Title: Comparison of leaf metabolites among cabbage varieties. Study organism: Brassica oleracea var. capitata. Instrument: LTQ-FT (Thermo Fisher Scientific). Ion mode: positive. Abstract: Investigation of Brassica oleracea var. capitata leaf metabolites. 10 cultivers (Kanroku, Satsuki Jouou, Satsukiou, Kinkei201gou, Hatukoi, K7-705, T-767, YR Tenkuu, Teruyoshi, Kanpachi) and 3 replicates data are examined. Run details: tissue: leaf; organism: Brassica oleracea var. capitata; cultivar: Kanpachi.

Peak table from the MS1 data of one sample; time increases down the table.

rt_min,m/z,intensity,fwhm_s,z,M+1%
35.32,540.938,9.9e3,16,-,-
35.35,249.206,1.4e4,28,-,-
35.35,223.501,1.1e4,20,-,-
35.35,541.615,1.1e4,20,-,-
35.35,378.050,5.1e3,14,-,-
35.38,726.325,1.8e4,78,-,-
35.38,241.074,1.5e4,20,-,-
35.38,1102.742,7.5e3,16,-,-
35.42,267.236,1.2e4,20,-,-
35.42,198.185,1.1e4,14,-,-
35.42,541.258,6.1e3,34,-,-
35.45,308.000,2.2e4,34,-,-
35.45,1132.738,2.0e4,84,-,-
35.45,1102.622,1.1e4,160,-,-
35.45,1124.724,9.1e3,30,-,-
35.51,224.185,1.1e4,40,-,-
35.51,1101.767,9.3e3,26,-,-
35.55,493.116,1.1e4,46,-,-
35.58,381.035,3.1e4,14,-,-
35.58,315.093,1.9e4,40,-,-
35.62,812.420,1.3e4,40,-,-
35.65,657.265,8.8e3,12,-,-
35.65,376.019,5.7e3,24,-,-
35.68,309.997,1.5e4,66,-,-
35.68,612.288,1.0e4,20,-,-
35.71,545.942,9.5e3,20,-,-
35.75,266.232,4.1e4,20,-,-
35.75,308.000,2.1e4,30,-,-
35.78,540.604,1.2e4,24,-,-
35.78,391.284,6.2e3,16,-,-
35.78,727.331,5.9e3,12,-,-
35.81,1121.731,1.5e4,56,-,-
35.81,540.622,8.6e3,34,-,-
35.81,1119.796,8.6e3,16,-,-
35.81,552.355,7.4e3,16,-,-
35.85,249.206,2.1e4,24,-,-
35.85,695.465,8.8e3,16,-,-
35.85,381.026,7.5e3,20,-,-
35.92,223.505,9.3e3,16,-,-
35.92,198.185,8.4e3,8,-,-
35.92,1102.619,7.8e3,52,-,-
35.95,1133.741,1.7e4,58,-,-
35.95,235.173,1.0e4,155,-,-
35.98,267.235,1.2e4,36,-,-
35.98,463.130,8.7e3,18,-,-
35.98,818.362,6.2e3,22,-,-
36.02,551.351,2.9e4,22,-,-
36.05,249.206,2.6e4,24,-,-
36.05,811.902,1.4e4,35,-,-
36.05,640.285,1.1e4,30,-,-
36.08,850.543,1.3e4,30,-,-
36.08,608.267,9.6e3,28,-,-
36.08,811.440,8.2e3,36,-,-
36.08,1120.659,5.3e3,14,-,-
36.12,493.117,1.4e4,37,-,-
36.12,1104.707,1.3e4,33,-,-
36.12,609.314,8.1e3,14,-,-
36.15,309.997,1.5e4,18,-,-
36.15,612.289,1.0e4,10,-,-
36.15,224.185,9.1e3,12,-,-
36.15,235.166,4.3e3,8,-,-
36.18,382.029,2.3e4,10,-,-
36.18,1146.751,1.1e4,16,-,-
36.18,554.175,7.7e3,10,-,-
36.22,308.000,2.1e4,26,-,-
36.22,223.501,1.3e4,36,-,-
36.25,470.357,3.4e4,78,-,-
36.25,611.262,9.3e3,32,-,-
36.29,198.185,8.9e3,27,-,-
36.32,724.491,1.3e4,53,-,-
36.32,695.464,1.2e4,20,-,-
36.32,235.185,1.0e4,50,-,-
36.32,1119.660,9.0e3,19,-,-
36.39,810.453,1.0e4,25,-,-
36.42,834.521,1.7e4,39,-,-
36.42,383.366,1.3e4,13,-,-
36.44,505.262,3.2e4,15,-,-
36.44,249.201,1.5e4,10,-,-
36.47,387.185,2.7e4,10,-,-
36.47,766.205,2.3e4,12,-,-
36.47,762.196,1.5e4,7,-,-
36.47,762.174,1.4e4,10,-,-
36.47,294.264,1.3e4,13,-,-
36.47,387.189,1.3e4,7,-,-
36.47,1124.723,1.1e4,30,-,-
36.50,382.029,2.7e4,36,-,-
36.50,1004.003,2.5e4,7,-,-
36.50,790.340,2.3e4,8,-,-
36.50,271.188,2.2e4,10,-,-
36.50,432.238,2.1e4,8,-,-
36.50,641.270,1.6e4,90,-,-
36.50,652.405,1.4e4,7,-,-
36.50,379.043,1.3e4,15,-,-
36.53,266.228,3.6e4,17,-,-
36.53,811.309,2.3e4,12,-,-
36.53,409.161,1.5e4,10,-,-
36.53,764.192,1.1e4,12,-,-
36.56,708.468,1.8e4,15,-,-
36.58,280.248,2.2e4,13,-,-
36.58,1141.658,1.9e4,8,-,-
36.58,639.231,1.6e4,6,-,-
36.61,378.040,4.9e4,23,-,-
36.64,224.185,1.6e4,30,-,-
36.66,505.179,3.8e4,10,-,-
36.66,253.073,1.6e4,13,-,-
36.69,1123.599,4.2e4,18,-,-
36.69,315.093,2.5e4,18,-,-
36.69,377.032,2.0e4,15,-,-
36.72,811.919,3.8e4,27,-,-
36.72,1493.741,3.3e4,20,-,-
36.72,253.093,2.8e4,13,-,-
36.72,811.376,2.7e4,114,-,-
36.75,223.501,2.1e4,17,-,-
36.77,249.206,3.0e4,13,-,-
36.77,726.326,2.0e4,21,-,-
36.77,380.041,1.4e4,49,-,-
36.80,309.997,1.9e4,12,-,-
36.83,818.411,2.2e4,10,-,-
36.83,308.000,2.1e4,34,-,-
36.83,493.116,1.7e4,10,-,-
36.86,551.350,3.8e4,7,-,-
36.89,1123.717,1.5e4,26,1,80
36.91,235.173,9.7e3,74,-,-
36.97,811.900,6.8e3,7,-,-
37.03,382.029,2.1e4,15,-,-
37.03,1101.765,7.0e3,16,-,-
37.06,315.093,1.9e4,47,-,-
37.06,309.997,1.4e4,7,-,-
37.09,1104.702,1.3e4,21,-,-
37.09,1120.654,7.0e3,14,-,-
37.15,1118.764,9.5e3,26,-,-
37.15,378.018,6.5e3,16,-,-
37.18,540.604,1.1e4,22,-,-
37.18,810.454,9.0e3,71,-,-
37.21,476.277,3.1e4,9,-,-
37.21,811.401,2.6e4,43,-,-
37.21,540.956,7.8e3,16,-,-
37.21,611.264,5.3e3,17,-,-
37.24,309.997,1.8e4,17,-,-
37.24,451.281,1.2e4,35,-,-
37.27,1139.568,1.0e4,17,-,-
37.30,810.437,1.7e4,64,-,-
37.30,223.494,7.5e3,17,-,-
37.33,545.944,1.2e4,17,-,-
37.33,224.185,1.2e4,97,-,-
37.39,198.185,1.2e4,9,-,-
37.39,142.097,7.0e3,9,-,-
37.42,387.180,1.4e4,9,-,-
37.46,610.273,1.6e4,13,-,-
37.46,811.902,1.1e4,20,-,-
37.46,376.021,6.0e3,30,-,-
37.49,382.029,2.5e4,21,-,-
37.49,308.000,2.1e4,29,-,-
37.52,726.377,9.2e3,35,-,-
37.52,1123.752,7.7e3,15,-,-
37.55,612.208,1.5e4,74,-,-
37.55,223.499,1.2e4,10,-,-
37.55,726.390,8.2e3,28,-,-
37.58,309.997,1.7e4,33,-,-
37.58,1124.722,9.6e3,31,-,-
37.58,1120.656,6.4e3,14,-,-
37.61,343.266,9.3e3,31,-,-
37.61,1101.765,7.6e3,25,-,-
37.65,266.227,7.3e3,49,-,-
37.68,381.035,3.0e4,10,-,-
37.68,254.089,1.5e4,43,-,-
37.68,480.156,7.1e3,17,-,-
37.71,223.496,1.0e4,62,-,-
37.75,1104.706,1.1e4,24,-,-
37.75,611.262,7.1e3,42,-,-
37.78,540.624,8.0e3,18,-,-
37.81,727.327,9.4e3,14,-,-
37.81,1119.768,7.3e3,72,-,-
37.84,811.903,1.0e4,22,-,-
37.84,545.944,7.6e3,14,-,-
37.88,725.494,8.6e3,32,-,-
37.88,541.613,8.4e3,18,-,-
37.91,726.377,1.1e4,12,-,-
37.91,463.130,9.1e3,18,-,-
37.95,728.365,1.2e4,16,-,-
37.98,1118.646,2.3e4,187,-,-
37.98,249.206,2.0e4,54,-,-
37.98,309.997,1.9e4,12,-,-
37.98,540.927,1.1e4,38,-,-
38.01,724.491,2.6e4,43,-,-
38.01,726.345,1.1e4,42,-,-
38.01,810.954,9.4e3,79,-,-
38.01,811.880,5.5e3,22,-,-
38.05,551.351,3.9e4,18,-,-
38.05,308.000,2.2e4,10,-,-
38.08,198.185,9.0e3,51,-,-
38.08,834.408,8.3e3,35,-,-
38.11,266.232,4.7e4,44,-,-
38.11,727.328,8.3e3,18,-,-
38.15,610.305,1.2e4,24,-,-
38.15,376.287,1.0e4,18,-,-
38.18,470.357,3.1e4,30,-,-
38.18,338.341,2.1e4,16,-,-
38.18,380.037,2.0e4,18,-,-
38.18,315.093,1.7e4,22,-,-
38.18,679.390,1.6e4,12,-,-
38.18,545.943,1.2e4,34,-,-
38.18,253.088,7.7e3,40,-,-
38.24,308.000,2.7e4,10,-,-
38.24,1104.704,1.2e4,14,-,-
38.24,1125.608,6.0e3,18,-,-
38.28,541.281,3.9e4,36,-,-
38.28,382.029,2.4e4,26,-,-
38.31,609.239,7.4e3,12,-,-
38.31,235.186,7.3e3,27,-,-
38.31,142.097,6.6e3,18,-,-
38.31,1120.652,6.4e3,8,-,-
38.34,377.047,1.2e4,65,-,-
38.37,308.000,2.4e4,24,-,-
38.37,811.401,2.2e4,44,-,-
38.37,379.046,7.6e3,22,-,-
38.44,725.494,9.9e3,12,-,-
38.50,463.130,1.4e4,28,-,-
38.50,554.175,1.3e4,77,-,-
38.50,608.266,1.1e4,22,-,-
38.50,833.501,1.1e4,55,-,-
38.57,540.593,1.1e4,96,-,-
38.60,381.035,4.0e4,26,-,-
38.60,309.997,1.8e4,57,-,-
38.60,383.367,1.6e4,20,-,-
38.60,847.534,1.1e4,14,-,-
38.64,1119.767,9.8e3,50,-,-
38.64,640.287,9.3e3,14,-,-
38.64,1118.791,6.3e3,60,-,-
38.67,249.206,1.7e4,18,-,-
38.67,469.340,8.2e3,49,-,-
38.70,266.232,4.3e4,32,-,-
38.70,540.604,1.5e4,18,-,-
38.70,633.376,1.2e4,58,-,-
38.70,810.955,7.2e3,14,-,-
38.70,378.049,5.6e3,10,-,-
38.70,541.262,5.4e3,14,-,-
38.74,1102.621,1.1e4,172,-,-
38.77,551.351,3.5e4,70,-,-
38.77,610.296,1.7e4,16,-,-
38.77,610.211,1.3e4,105,-,-
38.77,377.046,1.1e4,20,-,-
38.77,779.434,9.0e3,48,-,-
38.84,379.046,1.2e4,12,-,-
38.84,609.236,1.0e4,44,-,-
38.84,223.492,9.7e3,20,-,-
38.90,327.271,1.4e4,28,-,-
38.90,610.305,8.5e3,44,-,-
38.90,267.236,7.2e3,28,-,-
38.90,683.465,7.0e3,18,-,-
38.97,727.328,1.1e4,42,-,-
38.97,341.250,8.6e3,38,-,-
38.97,338.334,6.3e3,8,-,-
39.00,383.367,1.8e4,12,-,-
39.00,449.266,1.7e4,40,-,-
39.00,224.185,1.2e4,14,-,-
39.04,811.401,2.3e4,14,-,-
39.04,811.879,6.3e3,36,-,-
39.07,339.345,1.4e4,26,-,-
39.07,628.194,9.6e3,44,-,-
39.10,382.029,2.6e4,46,-,-
39.10,383.367,1.4e4,16,-,-
39.10,540.956,8.0e3,40,-,-
39.10,235.185,7.0e3,32,-,-
39.14,266.232,3.9e4,16,-,-
39.14,1121.730,1.6e4,151,-,-
39.14,851.546,1.3e4,22,-,-
39.17,1124.723,1.4e4,56,-,-
39.20,1133.742,1.7e4,92,-,-
39.20,541.273,1.1e4,18,-,-
39.20,595.472,9.5e3,12,-,-
39.20,607.238,6.7e3,16,-,-
39.20,235.156,5.3e3,20,-,-
39.24,811.901,1.0e4,38,-,-
39.24,610.210,8.9e3,24,-,-
39.24,1146.756,8.2e3,24,-,-
39.24,391.284,7.8e3,18,-,-
39.30,382.029,2.8e4,12,-,-
39.30,728.366,1.3e4,55,-,-
39.30,1218.775,8.6e3,55,-,-
39.30,811.441,7.9e3,18,-,-
39.34,308.000,2.1e4,14,-,-
39.34,249.206,1.9e4,50,-,-
39.34,612.207,1.3e4,28,-,-
39.34,376.021,1.0e4,56,-,-
39.37,379.046,7.2e3,30,-,-
39.40,381.035,3.6e4,44,-,-
39.40,811.919,3.3e4,107,-,-
39.40,309.997,1.9e4,33,-,-
39.40,818.413,1.8e4,66,2,97
39.40,1139.566,7.0e3,16,-,-
39.44,609.291,4.5e4,58,-,-
39.44,308.000,2.3e4,34,-,-
39.44,834.521,2.2e4,111,-,-
39.44,833.501,1.1e4,40,-,-
39.44,694.452,1.0e4,33,-,-
39.50,478.292,3.9e4,10,-,-
39.50,551.853,2.7e4,222,-,-
39.50,339.345,1.8e4,18,-,-
39.50,725.494,1.4e4,38,-,-
39.50,469.339,7.6e3,39,-,-
39.50,378.049,6.5e3,37,-,-
39.53,266.232,3.6e4,22,-,-
39.53,223.492,1.2e4,20,-,-
39.53,198.185,1.1e4,16,-,-
39.53,266.227,8.1e3,22,-,-
39.60,812.420,1.0e4,12,-,-
39.63,382.029,2.6e4,27,-,-
39.63,1119.765,1.3e4,32,-,-
39.63,779.434,9.7e3,30,-,-
39.63,833.474,7.1e3,51,-,-
39.67,1103.702,4.1e4,980,-,-
39.67,253.086,2.6e4,6,-,-
39.69,381.035,3.9e4,20,-,-
39.73,1125.603,8.0e3,17,-,-
39.76,249.206,1.6e4,13,-,-
39.76,541.614,1.2e4,11,-,-
39.76,671.465,1.2e4,13,-,-
39.79,628.194,1.5e4,13,-,-
39.82,343.266,1.2e4,71,-,-
39.82,810.454,1.0e4,60,-,-
39.82,1102.739,5.7e3,13,-,-
39.88,266.232,4.1e4,108,-,-
39.88,726.345,1.5e4,13,-,-
39.88,779.527,1.1e4,15,-,-
39.94,343.266,1.5e4,9,-,-
39.94,377.047,1.3e4,34,-,-
39.94,376.021,9.1e3,20,-,-
39.97,551.351,3.7e4,37,-,-
39.97,309.997,2.2e4,13,-,-
39.97,249.206,1.8e4,13,-,-
39.97,1101.767,9.3e3,33,-,-
40.03,327.271,1.7e4,27,-,-
40.03,389.112,1.6e4,12,-,-
40.03,812.419,1.1e4,9,-,-
40.06,253.086,3.3e4,43,-,-
40.06,1139.563,7.1e3,20,-,-
40.09,223.493,1.6e4,16,-,-
40.09,376.287,1.0e4,32,-,-
40.09,610.211,1.0e4,23,-,-
40.09,811.878,7.8e3,9,-,-
40.12,811.902,9.5e3,20,-,-
40.15,341.250,1.0e4,64,-,-
40.15,618.376,1.0e4,21,-,-
40.18,833.518,3.7e4,260,-,-
40.18,811.920,3.0e4,62,-,-
40.18,707.433,9.6e3,94,-,-
40.18,727.327,8.2e3,56,-,-
40.21,249.206,1.5e4,18,-,-
40.21,345.282,1.0e4,16,-,-
40.21,1118.763,9.6e3,43,-,-
40.23,540.928,1.1e4,22,-,-
40.23,378.049,8.1e3,27,-,-
40.26,338.339,3.1e4,39,-,-
40.26,1120.650,8.1e3,14,-,-
40.26,779.435,7.8e3,15,-,-
40.26,833.500,7.5e3,12,-,-
40.29,541.281,3.4e4,50,-,-
40.29,249.206,1.8e4,15,-,-
40.29,726.378,1.1e4,26,-,-
40.32,601.349,1.8e4,53,-,-
40.32,327.271,1.8e4,21,-,-
40.32,389.112,1.3e4,18,-,-
40.32,235.185,1.1e4,51,-,-
40.32,932.633,8.5e3,15,-,-
40.35,309.997,2.1e4,40,-,-
40.35,725.495,1.3e4,31,-,-
40.38,308.000,2.7e4,38,-,-
40.38,610.306,1.1e4,49,-,-
40.41,433.239,4.4e4,13,-,-
40.41,1119.651,1.6e4,207,-,-
40.41,235.174,1.2e4,90,-,-
40.41,812.421,9.3e3,25,-,-
40.41,540.603,6.7e3,8,-,-
40.46,610.273,2.1e4,14,-,-
40.46,792.257,1.4e4,13,-,-
40.48,460.269,2.0e4,14,-,-
40.48,376.306,1.8e4,14,-,-
40.48,224.186,1.1e4,38,-,-
40.51,531.274,4.2e4,8,1,45
40.51,1192.743,2.9e4,10,1,68
40.51,415.221,2.4e4,11,-,-
40.51,437.193,1.9e4,18,-,-
40.51,1023.417,1.2e4,13,1,79
40.51,847.534,1.0e4,36,-,-
40.54,846.395,4.6e4,8,1,51
40.54,299.149,4.5e4,8,-,-
40.54,846.424,4.1e4,8,-,-
40.54,1017.517,3.3e4,11,2,99
40.54,790.202,2.8e4,13,1,37
40.54,752.546,1.9e4,10,-,-
40.54,315.093,1.6e4,64,-,-
40.54,1124.754,1.0e4,18,-,-
40.54,338.349,8.5e3,11,-,-
40.54,1119.768,7.8e3,14,-,-
40.57,794.236,4.3e4,14,-,-
40.57,790.227,2.0e4,10,-,-
40.57,792.223,1.8e4,13,-,-
40.57,249.206,1.6e4,10,-,-
40.57,532.348,1.4e4,8,-,-
